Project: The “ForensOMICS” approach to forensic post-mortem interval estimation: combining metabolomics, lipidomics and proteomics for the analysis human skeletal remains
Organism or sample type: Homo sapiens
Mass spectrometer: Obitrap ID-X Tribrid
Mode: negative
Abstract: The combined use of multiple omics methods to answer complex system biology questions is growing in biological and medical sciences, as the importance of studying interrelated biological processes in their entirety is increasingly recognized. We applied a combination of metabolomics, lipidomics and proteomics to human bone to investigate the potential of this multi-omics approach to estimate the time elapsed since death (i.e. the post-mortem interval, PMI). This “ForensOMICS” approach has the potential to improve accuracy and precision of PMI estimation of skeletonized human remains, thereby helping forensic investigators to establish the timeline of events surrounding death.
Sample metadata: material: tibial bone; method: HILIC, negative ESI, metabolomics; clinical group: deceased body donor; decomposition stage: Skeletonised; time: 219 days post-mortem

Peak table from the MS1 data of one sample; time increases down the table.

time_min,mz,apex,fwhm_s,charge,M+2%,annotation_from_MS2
2.90,368.081,3.2e5,48,1,-,
2.94,509.328,5.1e5,5,1,5,
2.94,605.403,2.4e5,6,1,9,
2.95,595.467,4.9e5,8,1,8,
2.95,487.341,2.3e5,7,1,-,C30H47O5-
2.97,606.438,2.2e5,8,-,-,
2.98,655.156,2.5e6,5,1,43,
3.01,645.128,2.8e5,5,1,76,
3.01,672.147,2.0e5,6,1,42,
3.03,505.424,6.6e5,6,1,-,
3.03,577.481,1.8e5,17,-,-,C36H65O5-
3.06,453.393,2.6e5,7,1,6,C28H53O4-
3.12,437.268,2.3e5,6,1,-,
3.15,547.256,2.4e5,5,1,18,
3.15,507.440,2.3e5,8,1,-,
3.16,681.478,9.0e5,5,1,11,C36H65N4O8-
3.16,795.455,3.5e5,5,1,22,
3.16,493.334,2.4e5,6,1,-,
3.16,473.325,2.0e5,6,1,-,C29H45O5-
3.17,671.449,6.1e5,6,1,33,
3.17,590.443,3.3e5,6,1,-,C32H64NO6S-
3.17,459.346,2.7e5,7,1,-,
3.17,749.465,1.8e5,5,1,-,C37H66N4NaO10-
3.20,355.320,8.4e5,17,-,-,
3.20,381.335,3.3e5,17,-,-,
3.20,679.524,2.0e5,5,1,11,
3.22,1007.582,1.0e6,6,1,23,
3.22,997.553,2.2e5,6,1,51,
3.23,356.323,2.1e5,16,-,-,
3.23,467.408,1.8e5,10,-,-,
3.23,1024.574,1.8e5,7,1,32,
3.24,707.493,8.1e5,10,-,-,
3.24,1145.595,6.6e5,6,-,-,C54H90ClN6O18-
3.24,575.465,5.3e5,8,1,-,C36H63O5-
3.24,697.465,5.2e5,7,1,43,
3.24,821.470,3.0e5,7,1,18,
3.24,1172.614,2.6e5,7,1,26,
3.26,616.459,2.1e5,7,1,13,
3.26,724.484,2.0e5,8,1,-,
3.27,1146.598,4.2e5,6,1,45,
3.27,708.497,3.8e5,9,-,-,
3.28,1033.598,2.8e5,10,1,27,
3.31,588.428,1.7e6,7,1,-,
3.31,685.465,1.6e6,7,1,37,
3.31,809.470,9.8e5,5,1,19,
3.31,763.481,5.0e5,5,1,11,
3.31,734.505,2.4e5,5,1,12,
3.34,695.494,3.5e6,7,1,10,C37H67N4O8-
3.34,557.455,2.0e5,23,1,-,
3.34,649.487,1.7e5,7,1,18,
3.36,620.454,2.7e5,11,-,-,
3.38,675.502,2.7e5,6,1,10,
3.38,369.239,2.4e5,5,1,-,
3.39,721.509,7.2e6,6,1,11,
3.39,481.424,3.2e6,7,1,7,C30H57O4-
3.39,711.480,2.1e6,6,1,38,
3.39,383.187,1.3e6,5,1,4,
3.39,1007.582,5.6e5,5,1,21,
3.39,399.346,4.4e5,9,1,5,C24H47O4-
3.39,379.267,3.9e5,7,1,-,
3.39,479.372,2.3e5,6,1,19,
3.39,503.406,1.6e5,8,1,-,
3.39,544.311,1.6e5,5,-,-,
3.40,738.499,7.2e5,6,1,11,
3.40,959.773,2.9e5,5,1,24,
3.40,509.455,2.3e5,5,1,-,
3.40,615.536,1.9e5,5,1,24,
3.42,699.481,1.0e6,7,1,34,
3.42,517.388,7.1e5,7,1,11,
3.42,555.333,2.2e5,4,1,-,
3.43,709.509,3.8e6,5,1,11,
3.43,835.486,5.0e5,11,1,21,
3.43,789.497,1.8e5,12,1,-,
3.46,823.486,5.0e5,6,1,18,
3.46,577.412,4.3e5,7,1,9,
3.46,411.382,4.3e5,8,1,-,
3.46,435.382,4.1e5,9,1,6,
3.46,493.294,2.5e5,6,1,7,
3.46,777.496,2.0e5,6,1,16,
3.48,604.459,9.4e5,11,1,9,
3.49,729.175,2.9e6,5,1,52,
3.50,719.146,3.4e5,5,1,81,
3.50,543.487,3.2e5,8,1,11,C35H63N2O2-
3.51,369.335,5.4e5,17,1,-,C23H45O3-
3.51,746.165,3.5e5,5,1,47,
3.51,658.431,3.3e5,6,1,11,
3.52,590.443,6.1e6,6,1,7,C32H64NO6S-
3.52,735.525,3.3e6,7,1,11,
3.52,849.501,9.4e5,8,1,23,
3.52,752.515,6.6e5,7,1,11,
3.52,507.440,2.0e5,9,1,-,C32H59O4-
3.53,725.496,1.6e6,6,1,37,
3.53,803.512,4.6e5,8,1,15,
3.53,774.535,2.5e5,6,1,13,
3.53,728.529,1.8e5,6,1,14,
3.57,623.497,3.0e5,6,1,12,
3.57,782.516,2.1e5,7,1,16,
3.58,427.232,5.2e6,5,1,7,
3.59,417.203,1.0e6,5,1,37,
3.59,381.227,3.3e5,5,1,7,
3.59,763.461,1.7e5,2,1,23,
3.61,634.469,1.2e6,6,1,8,
3.62,495.440,1.9e5,8,1,-,
3.64,913.579,2.1e5,6,1,-,
3.66,709.509,7.7e5,6,1,11,
3.66,699.480,4.4e5,6,1,40,
3.66,823.486,3.1e5,6,1,24,
3.68,951.571,2.6e5,6,1,47,
3.69,961.600,6.0e5,6,1,25,
3.69,978.590,1.7e5,6,1,25,
3.70,591.427,6.1e5,9,1,9,
3.71,616.459,6.5e5,6,1,-,
3.72,531.487,2.3e5,7,1,9,
3.75,641.420,2.7e5,7,-,-,
3.77,574.448,3.3e6,6,1,6,
3.77,1025.605,6.2e5,6,1,58,
3.77,1035.633,2.6e5,6,1,19,
3.79,535.471,3.0e5,7,-,-,
3.80,601.424,2.7e5,6,1,-,
3.80,517.246,2.0e5,5,1,15,
3.80,695.494,1.9e5,6,1,12,
3.83,723.525,4.6e5,7,1,10,
3.83,713.495,2.5e5,6,1,33,
3.83,837.501,1.7e5,7,-,-,
3.86,796.531,2.8e5,13,1,15,
3.87,618.474,5.0e6,7,1,9,C34H68NO6S-
3.87,508.353,1.8e6,7,1,6,
3.87,686.462,3.1e5,7,1,13,
3.89,709.509,5.5e6,6,1,11,
3.89,699.481,3.0e6,6,1,37,
3.89,823.486,1.7e6,6,1,18,
3.89,726.499,1.3e6,7,1,-,
3.89,748.520,4.6e5,6,-,-,
3.89,1073.605,2.4e5,6,1,56,
3.89,663.502,2.3e5,6,1,-,
3.89,576.341,1.8e5,7,1,-,
3.89,777.496,9.1e5,6,1,11,
3.89,1047.862,3.2e5,6,1,23,
3.91,383.351,2.2e6,15,1,4,C24H47O3-
3.91,604.459,2.3e5,8,1,11,
3.92,1051.618,2.2e5,14,-,-,
3.94,1025.585,3.0e5,6,1,-,
3.95,1035.613,1.3e6,6,1,26,
3.95,735.525,1.0e6,7,1,12,
3.95,725.496,5.4e5,6,-,-,
3.95,1049.649,3.2e5,7,1,-,
3.95,1052.612,2.4e5,9,1,38,
3.95,803.513,2.0e5,8,1,17,
3.96,1039.621,6.3e5,7,1,50,
3.96,752.515,2.2e5,7,1,-,
3.97,1061.630,4.7e5,6,1,27,
3.97,849.501,3.0e5,7,1,22,
3.97,1066.639,2.2e5,7,1,38,
4.07,723.525,1.5e7,7,1,11,
4.07,713.496,7.2e6,7,1,36,
4.07,837.501,3.8e6,7,1,22,
4.07,791.512,2.0e6,7,1,13,
4.07,762.535,1.1e6,7,1,10,
4.07,677.518,5.3e5,6,1,13,
4.07,1061.877,4.3e5,6,1,20,
4.07,767.549,3.0e5,6,1,14,
4.07,437.398,2.6e5,8,-,-,
4.07,459.325,2.0e5,6,1,-,
4.07,835.507,2.0e5,7,1,-,
4.07,823.450,1.7e5,7,1,17,
4.08,740.515,3.2e6,8,1,-,
4.09,742.545,3.1e5,6,1,15,
4.14,749.540,3.0e6,8,1,13,
4.14,739.512,1.6e6,7,-,-,
4.14,863.517,8.6e5,8,1,20,
4.14,766.530,6.1e5,9,1,-,
4.14,817.528,5.4e5,9,1,13,
4.14,742.516,2.8e5,10,1,-,
4.15,788.551,2.2e5,8,1,15,
4.19,1021.687,3.8e5,7,1,24,
4.19,1011.658,2.6e5,7,1,45,
4.19,463.413,4.2e5,8,1,9,
4.19,1049.629,2.7e5,6,1,24,
4.19,582.471,2.5e5,7,1,-,C34H64NO6-
4.20,1035.613,5.6e5,7,1,27,
4.22,793.165,3.1e5,6,1,77,
4.23,803.193,2.0e6,6,1,59,
4.23,820.183,4.3e5,6,1,61,
4.23,1061.628,1.9e5,7,1,-,
4.27,737.541,1.1e7,6,1,13,C40H73N4O8-
4.27,727.512,4.7e6,7,1,38,
4.27,851.517,2.8e6,7,1,22,
4.27,776.551,7.2e5,6,1,14,
4.27,691.533,3.9e5,6,1,12,
4.27,781.564,2.1e5,4,1,14,
4.28,805.527,1.6e6,7,1,14,C41H74N4NaO10-
4.29,810.547,2.1e5,7,1,21,
4.30,754.530,2.5e6,9,-,-,
4.30,509.455,1.5e6,8,1,7,C32H61O4-
4.33,755.530,1.2e6,10,1,8,
4.33,763.556,4.5e6,8,1,12,
4.33,753.527,2.3e6,7,-,-,
4.33,877.532,1.4e6,9,1,20,
4.33,780.546,9.6e5,8,1,15,
4.33,831.543,7.9e5,8,1,14,
